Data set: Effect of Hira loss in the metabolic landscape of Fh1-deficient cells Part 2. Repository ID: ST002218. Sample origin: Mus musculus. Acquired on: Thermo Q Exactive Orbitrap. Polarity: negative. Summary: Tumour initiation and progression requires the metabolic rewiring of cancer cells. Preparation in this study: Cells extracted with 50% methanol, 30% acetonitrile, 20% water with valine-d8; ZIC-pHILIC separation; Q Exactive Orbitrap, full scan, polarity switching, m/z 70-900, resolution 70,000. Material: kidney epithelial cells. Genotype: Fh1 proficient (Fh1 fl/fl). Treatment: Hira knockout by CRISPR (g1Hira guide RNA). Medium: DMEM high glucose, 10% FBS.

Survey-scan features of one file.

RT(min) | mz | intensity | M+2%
11.62 | 100.986 | 3.0e5 | -
11.62 | 354.073 | 2.8e5 | -
11.62 | 304.044 | 2.4e5 | -
11.62 | 305.045 | 2.1e5 | -
11.62 | 126.020 | 1.5e5 | -
11.62 | 180.067 | 1.1e5 | -
11.62 | 187.061 | 1.1e5 | -
11.62 | 225.049 | 1.0e5 | -
11.62 | 135.030 | 9.5e4 | -
11.62 | 219.184 | 8.7e4 | -
11.62 | 166.023 | 8.5e4 | -
11.62 | 318.060 | 8.4e4 | -
11.62 | 362.032 | 7.1e4 | -
11.62 | 513.123 | 6.8e4 | -
11.64 | 343.020 | 4.0e5 | -
11.64 | 192.988 | 2.3e5 | -
11.64 | 375.081 | 2.2e5 | -
11.64 | 113.025 | 1.9e5 | -
11.64 | 329.124 | 1.7e5 | -
11.64 | 452.118 | 1.0e5 | -
11.64 | 500.073 | 8.2e4 | -
11.64 | 409.139 | 8.1e4 | -
11.64 | 305.080 | 7.6e4 | -
11.64 | 105.936 | 7.1e4 | -
11.66 | 478.091 | 4.4e5 | -
11.66 | 352.997 | 2.0e5 | -
11.66 | 487.100 | 1.7e5 | -
11.66 | 382.094 | 1.3e5 | -
11.66 | 354.994 | 9.3e4 | -
11.66 | 294.179 | 7.1e4 | -
11.68 | 166.015 | 2.0e5 | -
11.68 | 166.040 | 8.1e4 | -
11.68 | 157.014 | 7.8e4 | -
11.70 | 73.030 | 8.6e5 | -
11.70 | 87.009 | 7.3e5 | -
11.70 | 122.025 | 1.6e5 | -
11.70 | 167.997 | 1.5e5 | -
11.70 | 373.052 | 1.2e5 | -
11.70 | 446.105 | 1.0e5 | -
11.70 | 212.963 | 6.8e4 | -
11.72 | 78.919 | 1.4e5 | -
11.72 | 206.047 | 1.1e5 | -
11.72 | 170.082 | 9.8e4 | -
11.72 | 185.093 | 7.2e4 | -
11.72 | 347.060 | 6.7e4 | -
11.74 | 253.050 | 7.3e5 | -
11.74 | 351.070 | 6.9e5 | -
11.74 | 242.052 | 6.8e5 | -
11.74 | 248.984 | 3.3e5 | -
11.74 | 99.009 | 3.3e5 | -
11.74 | 362.122 | 2.9e5 | -
11.74 | 241.031 | 2.4e5 | -
11.74 | 194.906 | 2.3e5 | -
11.74 | 164.035 | 2.1e5 | -
11.74 | 156.067 | 1.6e5 | -
11.74 | 539.146 | 1.2e5 | -
11.74 | 350.041 | 1.2e5 | -
11.74 | 334.126 | 1.1e5 | -
11.74 | 573.210 | 1.1e5 | -
11.74 | 135.051 | 9.7e4 | -
11.74 | 219.036 | 9.7e4 | -
11.74 | 174.077 | 8.0e4 | -
11.74 | 87.020 | 7.8e4 | -
11.74 | 460.168 | 7.4e4 | -
11.74 | 216.088 | 7.2e4 | -
11.76 | 417.188 | 7.7e5 | -
11.76 | 154.062 | 7.4e5 | -
11.76 | 229.012 | 3.6e5 | -
11.76 | 284.099 | 3.2e5 | -
11.76 | 188.093 | 3.1e5 | -
11.76 | 239.017 | 2.3e5 | -
11.76 | 306.062 | 2.0e5 | -
11.76 | 238.128 | 1.8e5 | -
11.76 | 564.169 | 1.8e5 | -
11.76 | 308.059 | 1.7e5 | -
11.76 | 321.088 | 1.6e5 | -
11.76 | 744.232 | 1.5e5 | -
11.76 | 558.065 | 1.5e5 | -
11.76 | 244.119 | 1.3e5 | -
11.76 | 109.041 | 1.3e5 | -
11.76 | 241.145 | 1.2e5 | -
11.76 | 310.130 | 1.1e5 | -
11.76 | 479.079 | 1.1e5 | -
11.76 | 93.018 | 1.1e5 | -
11.76 | 136.044 | 1.1e5 | -
11.76 | 306.091 | 1.0e5 | -
11.76 | 361.008 | 9.3e4 | -
11.76 | 725.253 | 9.0e4 | -
11.76 | 245.103 | 9.0e4 | -
11.76 | 473.240 | 8.7e4 | -
11.76 | 226.109 | 8.2e4 | -
11.76 | 368.157 | 8.0e4 | -
11.76 | 221.012 | 7.4e4 | -
11.76 | 108.022 | 6.8e4 | -
11.78 | 73.030 | 9.3e5 | -
11.78 | 325.126 | 7.6e5 | -
11.78 | 258.982 | 6.9e5 | -
11.78 | 283.030 | 6.7e5 | -
11.78 | 193.035 | 6.4e5 | -
11.78 | 124.007 | 5.9e5 | -
11.78 | 239.077 | 4.7e5 | -
11.78 | 263.039 | 3.8e5 | -
11.78 | 225.062 | 3.6e5 | -
11.78 | 547.169 | 3.4e5 | -
11.78 | 171.041 | 3.2e5 | -
11.78 | 390.145 | 3.2e5 | -
11.78 | 125.024 | 2.8e5 | -
11.78 | 299.015 | 2.8e5 | -
11.78 | 298.115 | 2.4e5 | -
11.78 | 306.059 | 2.2e5 | -
11.78 | 304.061 | 1.8e5 | -
11.78 | 159.030 | 1.5e5 | -
11.78 | 127.051 | 1.3e5 | -
11.78 | 95.976 | 1.3e5 | -
11.78 | 111.009 | 1.3e5 | -
11.78 | 204.051 | 1.3e5 | -
11.78 | 242.104 | 1.2e5 | -
11.78 | 246.017 | 1.2e5 | -
11.78 | 228.049 | 1.2e5 | -
11.78 | 158.082 | 9.5e4 | -
11.78 | 331.072 | 9.5e4 | -
11.78 | 205.052 | 8.7e4 | -
11.78 | 419.087 | 8.2e4 | -
11.78 | 403.084 | 7.6e4 | -
11.78 | 76.521 | 7.0e4 | -
11.80 | 260.980 | 6.5e5 | -
11.80 | 133.014 | 6.2e5 | -
11.80 | 87.009 | 5.7e5 | -
11.80 | 260.089 | 5.5e5 | -
11.80 | 300.049 | 4.7e5 | -
11.80 | 99.009 | 4.3e5 | -
11.80 | 141.019 | 2.5e5 | -
11.80 | 245.028 | 2.4e5 | -
11.80 | 80.917 | 2.2e5 | -
11.80 | 381.102 | 2.0e5 | -
11.80 | 78.919 | 2.0e5 | -
11.80 | 103.040 | 1.7e5 | -
11.80 | 177.041 | 1.3e5 | -
11.80 | 219.049 | 1.3e5 | -
11.80 | 374.157 | 1.3e5 | -
11.80 | 98.974 | 1.3e5 | -
11.80 | 294.050 | 1.1e5 | -
11.80 | 542.187 | 1.1e5 | -
11.80 | 337.056 | 1.0e5 | -
11.80 | 189.052 | 8.9e4 | -
11.80 | 186.041 | 8.1e4 | -
11.80 | 360.142 | 7.5e4 | -
11.80 | 245.033 | 6.9e4 | -
11.80 | 333.060 | 6.7e4 | -
11.83 | 191.020 | 7.5e5 | -
11.83 | 174.947 | 6.8e5 | -
11.83 | 278.981 | 4.4e5 | -
11.83 | 228.957 | 4.0e5 | -
11.83 | 259.023 | 3.9e5 | -
11.83 | 408.078 | 2.6e5 | -
11.83 | 139.007 | 2.5e5 | -
11.83 | 335.079 | 2.5e5 | -
11.83 | 183.974 | 1.8e5 | -
11.83 | 172.025 | 1.7e5 | -
11.83 | 324.946 | 1.7e5 | -
11.83 | 404.054 | 1.3e5 | -
11.83 | 811.123 | 1.1e5 | -
11.83 | 265.148 | 1.1e5 | -
11.83 | 235.014 | 1.1e5 | -
11.83 | 380.079 | 1.1e5 | -
11.83 | 163.025 | 8.7e4 | -
11.85 | 412.074 | 7.4e5 | -
11.85 | 628.057 | 7.1e5 | -
11.85 | 357.000 | 5.2e5 | -
11.85 | 201.017 | 4.7e5 | -
11.85 | 266.968 | 4.1e5 | -
11.85 | 421.117 | 3.3e5 | -
11.85 | 493.027 | 3.1e5 | -
11.85 | 483.043 | 3.1e5 | -
11.85 | 363.034 | 2.8e5 | -
11.85 | 393.095 | 2.5e5 | -
11.85 | 317.028 | 2.5e5 | -
11.85 | 407.123 | 2.2e5 | -
11.85 | 234.158 | 1.6e5 | -
11.85 | 402.009 | 1.4e5 | -
11.85 | 288.006 | 1.4e5 | -
11.85 | 443.099 | 1.3e5 | -
11.85 | 365.049 | 1.1e5 | -
11.85 | 403.076 | 1.1e5 | -
11.85 | 789.141 | 9.5e4 | -
11.85 | 415.077 | 6.9e4 | -
11.85 | 239.034 | 6.9e4 | -
11.85 | 121.066 | 6.6e4 | -
11.87 | 380.027 | 7.6e5 | -
11.87 | 398.956 | 7.5e5 | -
11.87 | 268.916 | 6.1e5 | -
11.87 | 103.004 | 2.6e5 | -
11.87 | 371.015 | 2.0e5 | -
11.87 | 248.957 | 2.0e5 | -
11.87 | 266.959 | 1.9e5 | -
11.87 | 78.958 | 1.7e5 | -
11.87 | 308.006 | 1.4e5 | -
11.87 | 401.016 | 9.6e4 | -
11.87 | 861.075 | 7.4e4 | -
11.87 | 170.028 | 7.3e4 | -
11.87 | 626.114 | 7.0e4 | -
11.87 | 172.993 | 6.9e4 | -
11.89 | 443.047 | 5.0e5 | -
11.89 | 120.981 | 4.0e5 | -
11.89 | 604.131 | 2.1e5 | -
11.89 | 591.063 | 1.4e5 | -
11.89 | 684.053 | 1.3e5 | -
11.89 | 176.936 | 1.3e5 | -
11.89 | 273.038 | 1.0e5 | -
11.89 | 158.925 | 8.7e4 | -
11.89 | 776.074 | 7.7e4 | -
11.91 | 843.138 | 4.7e5 | -
11.91 | 85.030 | 4.7e5 | -
11.91 | 517.113 | 3.8e5 | -
11.91 | 654.084 | 3.2e5 | -
11.91 | 289.995 | 1.8e5 | -
11.91 | 151.522 | 1.6e5 | -
11.91 | 130.062 | 1.3e5 | -
11.91 | 815.168 | 1.2e5 | -
11.91 | 676.065 | 8.5e4 | -
11.91 | 102.970 | 8.3e4 | -
11.91 | 730.078 | 7.7e4 | -
11.91 | 843.186 | 6.8e4 | -
11.91 | 209.013 | 6.6e4 | -
11.93 | 817.112 | 6.8e5 | -
11.93 | 865.120 | 1.9e5 | -
11.93 | 211.026 | 1.7e5 | -
11.93 | 519.042 | 1.5e5 | -
11.93 | 131.071 | 1.0e5 | -
11.95 | 839.093 | 3.1e5 | -
11.95 | 606.034 | 2.2e5 | -
11.95 | 728.149 | 1.2e5 | -
11.95 | 243.028 | 9.3e4 | -
11.95 | 606.155 | 9.0e4 | -
11.95 | 183.139 | 7.1e4 | -
11.97 | 232.010 | 5.2e5 | -
11.97 | 315.013 | 3.4e5 | -
11.97 | 272.003 | 7.8e4 | -
11.97 | 322.045 | 7.0e4 | -
11.99 | 194.997 | 9.0e5 | -
11.99 | 290.100 | 1.1e5 | -
11.99 | 329.988 | 8.6e4 | -
11.99 | 465.028 | 6.6e4 | -
12.01 | 650.039 | 7.9e4 | -
12.01 | 443.099 | 7.6e4 | -
12.03 | 102.028 | 2.8e5 | -
12.03 | 399.010 | 1.4e5 | -
12.03 | 637.059 | 1.3e5 | -
12.03 | 166.996 | 1.2e5 | -
12.03 | 219.164 | 1.1e5 | -
12.03 | 244.939 | 8.8e4 | -
12.03 | 253.050 | 8.2e4 | -
12.05 | 375.034 | 2.5e5 | -
12.05 | 536.096 | 1.6e5 | -
12.05 | 328.938 | 9.8e4 | -
12.07 | 260.089 | 8.0e5 | -
12.07 | 233.078 | 5.7e5 | -
12.07 | 347.040 | 2.5e5 | -
12.07 | 306.990 | 1.8e5 | -
12.07 | 459.032 | 1.2e5 | -
12.07 | 659.040 | 9.8e4 | -
12.07 | 94.993 | 8.9e4 | -
12.10 | 448.005 | 3.4e5 | -
12.10 | 206.997 | 7.7e4 | -
12.10 | 637.110 | 7.7e4 | -
12.10 | 80.012 | 6.7e4 | -
12.12 | 73.030 | 7.7e5 | -
12.12 | 102.056 | 3.6e5 | -
12.12 | 116.929 | 2.7e5 | -
12.12 | 194.906 | 2.5e5 | -
12.12 | 328.059 | 2.2e5 | -
12.12 | 140.012 | 1.7e5 | -
12.12 | 206.047 | 1.3e5 | -
12.14 | 219.062 | 6.4e5 | -
12.14 | 231.027 | 5.3e5 | -
12.14 | 259.022 | 1.4e5 | -
12.14 | 545.982 | 1.2e5 | -
12.14 | 78.919 | 8.5e4 | -
12.14 | 286.014 | 7.2e4 | -
12.16 | 326.989 | 7.9e5 | -
12.16 | 200.986 | 5.0e5 | -
12.16 | 329.005 | 2.5e5 | -
12.16 | 643.959 | 1.6e5 | -
12.16 | 199.969 | 9.1e4 | -
12.16 | 198.992 | 7.4e4 | -
12.18 | 621.976 | 2.2e5 | -
12.18 | 197.895 | 1.6e5 | -
12.18 | 103.015 | 1.2e5 | -
12.18 | 525.002 | 8.4e4 | -
12.18 | 213.150 | 8.1e4 | -
12.18 | 266.088 | 7.9e4 | -
12.20 | 98.025 | 8.0e5 | -
12.20 | 96.977 | 1.9e5 | -
12.20 | 96.997 | 1.4e5 | -
12.20 | 96.957 | 1.2e5 | -
12.20 | 194.082 | 9.8e4 | -
12.20 | 195.024 | 8.9e4 | -
12.20 | 152.927 | 7.6e4 | -
12.20 | 719.953 | 7.2e4 | -
12.22 | 96.966 | 6.9e5 | -
12.22 | 85.030 | 5.0e5 | -
12.22 | 514.824 | 2.0e5 | -
12.22 | 198.918 | 1.6e5 | -
12.22 | 109.041 | 1.5e5 | -
12.22 | 132.946 | 1.3e5 | -
12.22 | 490.882 | 1.0e5 | -
12.22 | 136.949 | 9.3e4 | -
12.24 | 523.999 | 5.8e5 | -
12.24 | 392.905 | 2.4e5 | -
12.24 | 791.322 | 2.1e5 | -
12.24 | 153.072 | 1.0e5 | -
12.26 | 254.913 | 8.3e5 | -
12.26 | 334.880 | 8.3e5 | -
12.26 | 216.928 | 6.7e5 | -
12.26 | 174.947 | 6.5e5 | -
12.26 | 404.054 | 4.5e5 | -
12.26 | 236.903 | 3.2e5 | -
12.26 | 246.073 | 2.1e5 | -
12.26 | 534.805 | 2.1e5 | -
12.26 | 880.786 | 1.8e5 | -
12.26 | 136.962 | 9.7e4 | -
12.28 | 308.058 | 7.3e5 | -
12.28 | 319.037 | 5.8e5 | -
12.28 | 782.809 | 3.7e5 | -
12.28 | 742.332 | 1.4e5 | -
12.28 | 113.036 | 1.3e5 | -
12.28 | 420.022 | 1.0e5 | -
12.28 | 141.056 | 9.2e4 | -
12.28 | 153.092 | 9.1e4 | -
12.30 | 684.832 | 6.0e5 | -
12.30 | 96.979 | 3.5e5 | -
12.30 | 176.928 | 2.7e5 | -
12.30 | 322.045 | 2.6e5 | -
12.30 | 406.035 | 2.3e5 | -
12.30 | 840.310 | 2.2e5 | -
12.30 | 513.823 | 2.0e5 | -
12.30 | 194.974 | 1.7e5 | -
12.30 | 176.929 | 1.4e5 | -
12.30 | 280.036 | 1.2e5 | -
12.30 | 475.990 | 1.1e5 | -
12.33 | 117.019 | 8.5e5 | -
12.33 | 194.920 | 2.0e5 | -
12.33 | 194.977 | 1.4e5 | -
12.33 | 187.097 | 9.3e4 | -
12.33 | 398.886 | 8.5e4 | -
12.35 | 74.991 | 2.3e5 | -
12.35 | 436.828 | 1.5e5 | -
12.35 | 415.846 | 1.3e5 | -
12.35 | 194.914 | 9.3e4 | -
12.37 | 80.965 | 3.6e5 | -
12.37 | 133.007 | 2.6e5 | -
12.37 | 132.998 | 2.4e5 | -
12.37 | 205.160 | 1.7e5 | -
12.37 | 132.995 | 1.5e5 | -
12.37 | 221.150 | 1.3e5 | -
12.39 | 73.029 | 8.7e5 | -
12.39 | 71.014 | 5.1e5 | -
12.39 | 203.067 | 4.2e5 | -
12.39 | 119.071 | 1.3e5 | -
12.41 | 275.022 | 6.8e5 | -
12.41 | 274.025 | 1.7e5 | -
12.41 | 274.141 | 1.3e5 | -
12.41 | 600.008 | 1.1e5 | -
12.43 | 91.040 | 3.3e5 | -
12.45 | 84.009 | 6.9e5 | -
12.45 | 323.029 | 1.5e5 | -
12.45 | 244.171 | 1.1e5 | -
12.45 | 612.802 | 8.9e4 | -
12.45 | 445.053 | 7.9e4 | -
12.47 | 261.038 | 1.9e5 | -
12.47 | 131.035 | 1.9e5 | -
12.47 | 359.016 | 1.1e5 | -
12.47 | 624.802 | 1.1e5 | -
12.47 | 432.857 | 9.9e4 | -
12.47 | 124.040 | 9.8e4 | -
12.47 | 421.006 | 9.3e4 | -
12.49 | 510.860 | 7.7e5 | -
12.49 | 608.838 | 5.1e5 | -
12.49 | 804.790 | 1.5e5 | -
12.49 | 173.082 | 8.2e4 | -
12.49 | 697.985 | 6.5e4 | -
12.52 | 73.029 | 7.7e5 | -
12.52 | 706.814 | 2.8e5 | -
12.52 | 75.009 | 2.1e5 | -
12.52 | 412.870 | 1.3e5 | -
12.52 | 142.051 | 1.3e5 | -
12.52 | 97.029 | 8.1e4 | -
12.52 | 428.857 | 7.6e4 | -
12.54 | 121.051 | 1.1e5 | -
12.54 | 414.887 | 6.8e4 | -
12.56 | 601.989 | 2.5e5 | -
12.56 | 532.842 | 1.8e5 | -
12.56 | 826.773 | 9.9e4 | -
12.56 | 284.268 | 8.4e4 | -
12.58 | 630.820 | 1.9e5 | -
12.58 | 364.945 | 1.8e5 | -
12.58 | 111.045 | 8.9e4 | -
12.58 | 146.046 | 7.4e4 | -
12.60 | 357.000 | 8.0e5 | -
12.60 | 266.968 | 7.6e5 | -
